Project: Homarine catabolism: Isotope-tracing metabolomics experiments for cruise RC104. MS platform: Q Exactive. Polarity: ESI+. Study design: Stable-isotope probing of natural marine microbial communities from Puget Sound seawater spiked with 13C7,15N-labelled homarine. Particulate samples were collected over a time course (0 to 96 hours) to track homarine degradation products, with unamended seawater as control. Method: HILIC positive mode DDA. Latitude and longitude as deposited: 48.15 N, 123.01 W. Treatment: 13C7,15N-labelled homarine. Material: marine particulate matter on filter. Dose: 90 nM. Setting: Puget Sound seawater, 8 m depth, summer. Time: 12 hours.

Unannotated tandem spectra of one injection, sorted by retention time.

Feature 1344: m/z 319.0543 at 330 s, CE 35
70.9296 / 295, 75.9559 / 281, 81.0705 / 459, 112.0736 / 574, 121.1307 / 260, 144.9930 / 3401, 234.0770 / 10000

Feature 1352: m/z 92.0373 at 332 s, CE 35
52.0190 / 10000, 65.0267 / 1832, 75.8961 / 974, 92.0375 / 1232

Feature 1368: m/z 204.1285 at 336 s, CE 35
59.0611 / 754, 78.9421 / 591, 146.0755 / 10000, 173.9114 / 647

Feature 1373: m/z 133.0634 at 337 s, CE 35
86.8740 / 4478, 88.0221 / 6156, 93.9832 / 4263, 103.8488 / 4873, 105.0704 / 10000, 112.8584 / 5296

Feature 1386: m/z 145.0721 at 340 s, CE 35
62.9298 / 59, 100.0794 / 512, 100.0855 / 286, 101.0554 / 562, 101.0616 / 508, 101.0828 / 99, 102.0587 / 288, 121.9664 / 444, 130.0533 / 264, 130.0595 / 185, 131.0566 / 55, 145.0721 / 10000

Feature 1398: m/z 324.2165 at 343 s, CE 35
54.0854 / 8010, 57.0706 / 8253, 66.9403 / 10000, 87.8671 / 7864, 107.9675 / 9875, 115.0574 / 7857

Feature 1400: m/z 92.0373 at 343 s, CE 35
52.0190 / 10000, 65.0268 / 3088, 74.9875 / 602, 79.1117 / 688, 80.0011 / 660, 81.0253 / 724, 92.0374 / 1462

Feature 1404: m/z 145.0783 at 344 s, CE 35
100.0794 / 858, 100.0855 / 601, 101.0554 / 1080, 101.0615 / 891, 101.0828 / 200, 102.0586 / 510, 121.9663 / 542, 130.0533 / 516, 130.0596 / 349, 131.0566 / 111, 145.0784 / 10000

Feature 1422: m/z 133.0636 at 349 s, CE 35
59.8896 / 5055, 63.0247 / 5301, 66.9112 / 6896, 88.0222 / 10000

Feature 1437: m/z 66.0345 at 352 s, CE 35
50.5074 / 227, 58.2611 / 253, 61.5907 / 238, 66.0346 / 10000

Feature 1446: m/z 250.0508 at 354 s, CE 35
160.9669 / 5439, 183.8744 / 842, 250.0508 / 10000

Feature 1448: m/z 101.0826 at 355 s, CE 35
51.9245 / 62, 74.0970 / 93, 84.0812 / 67, 96.0906 / 71, 101.0827 / 10000

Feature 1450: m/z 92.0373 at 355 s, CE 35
52.0190 / 10000, 58.8951 / 740, 65.0268 / 2239, 82.9646 / 710, 89.8818 / 729, 92.0375 / 2090

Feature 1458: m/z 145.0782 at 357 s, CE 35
100.0794 / 881, 100.0855 / 565, 101.0553 / 1192, 101.0615 / 958, 101.0828 / 204, 102.0586 / 537, 121.9663 / 217, 130.0532 / 538, 130.0594 / 323, 131.0567 / 110, 145.0784 / 10000

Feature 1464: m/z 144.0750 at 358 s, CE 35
99.0760 / 662, 99.0822 / 579, 100.0519 / 653, 100.0582 / 504, 100.0793 / 367, 101.0553 / 671, 101.0614 / 259, 102.0586 / 87, 129.0498 / 356, 129.0561 / 282, 130.0533 / 169, 144.0750 / 10000

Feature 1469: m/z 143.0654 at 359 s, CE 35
98.0727 / 323, 98.0788 / 144, 99.0487 / 315, 99.0549 / 148, 99.0761 / 268, 100.0519 / 476, 100.0579 / 125, 101.0554 / 125, 128.0467 / 144, 128.0531 / 74, 129.0499 / 109, 143.0655 / 10000

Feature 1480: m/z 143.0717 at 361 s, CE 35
98.0727 / 1064, 98.0788 / 437, 99.0486 / 842, 99.0547 / 437, 99.0761 / 980, 99.0822 / 185, 100.0519 / 1761, 100.0577 / 317, 101.0552 / 381, 128.0466 / 784, 128.0529 / 299, 129.0499 / 408, 143.0717 / 10000

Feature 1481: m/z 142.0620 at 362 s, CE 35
96.0529 / 52, 97.0693 / 240, 98.0452 / 95, 98.0517 / 81, 98.0727 / 339, 99.0486 / 541, 100.0519 / 251, 127.0433 / 163, 128.0467 / 207, 142.0622 / 10000

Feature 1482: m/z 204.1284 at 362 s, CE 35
59.0612 / 829, 146.0755 / 10000

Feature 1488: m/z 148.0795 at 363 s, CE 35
101.0827 / 469, 102.0586 / 809, 106.9049 / 57, 123.9645 / 67, 124.9678 / 53, 130.0287 / 152, 131.0565 / 177, 133.0607 / 172, 148.0797 / 10000

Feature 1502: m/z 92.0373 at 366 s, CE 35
52.0190 / 10000, 62.0275 / 596, 65.0268 / 1467, 66.0725 / 684, 92.0373 / 1256

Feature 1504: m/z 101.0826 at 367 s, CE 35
72.0716 / 50, 101.0827 / 10000

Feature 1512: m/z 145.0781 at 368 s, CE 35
83.0448 / 87, 100.0794 / 977, 100.0856 / 632, 101.0553 / 1071, 101.0614 / 790, 101.0826 / 206, 102.0586 / 537, 121.9663 / 116, 130.0532 / 521, 130.0595 / 335, 131.0564 / 135, 145.0784 / 10000

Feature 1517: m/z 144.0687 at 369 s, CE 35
99.0760 / 402, 99.0823 / 321, 100.0520 / 415, 100.0582 / 470, 100.0793 / 204, 101.0553 / 467, 101.0613 / 204, 102.0585 / 72, 129.0499 / 241, 129.0562 / 184, 130.0531 / 66, 144.0688 / 10000

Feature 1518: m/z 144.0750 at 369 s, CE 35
99.0761 / 607, 99.0822 / 520, 100.0519 / 660, 100.0581 / 555, 100.0793 / 279, 100.0856 / 134, 101.0553 / 564, 101.0614 / 295, 102.0587 / 81, 129.0498 / 415, 129.0561 / 285, 130.0532 / 152, 130.0590 / 81, 144.0750 / 10000

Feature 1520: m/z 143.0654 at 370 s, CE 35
98.0727 / 323, 98.0788 / 101, 99.0485 / 271, 99.0548 / 150, 99.0760 / 296, 99.0822 / 60, 100.0519 / 507, 100.0578 / 112, 101.0552 / 108, 128.0465 / 226, 128.0529 / 109, 129.0497 / 139, 143.0654 / 10000

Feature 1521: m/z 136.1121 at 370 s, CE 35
121.0888 / 209, 136.1121 / 10000

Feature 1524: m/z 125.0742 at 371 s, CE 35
84.0481 / 330, 84.0812 / 242, 102.0223 / 1423, 102.0586 / 10000, 120.0326 / 941, 125.0704 / 640, 125.0751 / 2493

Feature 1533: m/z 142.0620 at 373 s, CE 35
97.0694 / 231, 98.0452 / 176, 98.0728 / 273, 99.0487 / 497, 99.0548 / 82, 100.0520 / 237, 127.0433 / 142, 128.0464 / 175, 142.0622 / 10000

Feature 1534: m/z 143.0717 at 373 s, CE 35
98.0728 / 999, 98.0789 / 419, 99.0487 / 894, 99.0549 / 406, 99.0761 / 739, 100.0520 / 1505, 100.0579 / 339, 101.0553 / 349, 128.0467 / 668, 128.0529 / 265, 129.0501 / 384, 143.0719 / 10000

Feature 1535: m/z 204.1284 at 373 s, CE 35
59.0611 / 736, 146.0755 / 10000

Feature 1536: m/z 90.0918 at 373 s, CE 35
70.0658 / 572, 72.0815 / 10000, 90.0918 / 6899

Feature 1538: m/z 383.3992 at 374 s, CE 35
57.0735 / 1448, 67.9490 / 1136, 128.9535 / 2457, 169.8356 / 1318, 193.1337 / 10000, 301.9842 / 1833, 313.1751 / 3306, 349.1518 / 1360, 362.6836 / 1283, 365.2077 / 2147

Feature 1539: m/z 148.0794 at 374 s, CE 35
101.0827 / 568, 102.0585 / 837, 123.9646 / 65, 130.0288 / 96, 131.0565 / 151, 133.0607 / 111, 148.0797 / 10000

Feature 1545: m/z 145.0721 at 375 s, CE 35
83.0448 / 55, 100.0794 / 501, 100.0856 / 353, 101.0554 / 569, 101.0616 / 479, 101.0828 / 108, 102.0586 / 285, 121.9664 / 69, 130.0532 / 264, 130.0595 / 175, 131.0564 / 75, 145.0721 / 10000

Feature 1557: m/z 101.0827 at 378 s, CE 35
74.0969 / 68, 101.0827 / 10000

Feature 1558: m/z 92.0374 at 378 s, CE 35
52.0190 / 10000, 65.0267 / 1700, 66.9469 / 743, 82.9743 / 702, 92.0375 / 906

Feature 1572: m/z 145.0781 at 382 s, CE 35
83.0448 / 97, 100.0794 / 797, 100.0855 / 649, 101.0553 / 1060, 101.0614 / 844, 101.0827 / 248, 102.0586 / 580, 121.9664 / 258, 130.0532 / 548, 130.0595 / 359, 131.0565 / 109, 145.0784 / 10000

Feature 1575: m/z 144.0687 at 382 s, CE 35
99.0760 / 396, 99.0822 / 327, 100.0520 / 416, 100.0581 / 375, 100.0793 / 197, 100.0857 / 63, 101.0553 / 400, 101.0614 / 214, 102.0585 / 50, 121.9663 / 52, 129.0499 / 308, 129.0562 / 154, 130.0532 / 128, 130.0596 / 74, 144.0688 / 10000

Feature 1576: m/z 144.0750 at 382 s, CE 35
99.0761 / 599, 99.0822 / 527, 100.0520 / 609, 100.0581 / 541, 100.0794 / 307, 100.0857 / 109, 101.0553 / 735, 101.0614 / 344, 121.9664 / 78, 129.0499 / 379, 129.0562 / 307, 130.0532 / 163, 130.0590 / 84, 144.0751 / 10000
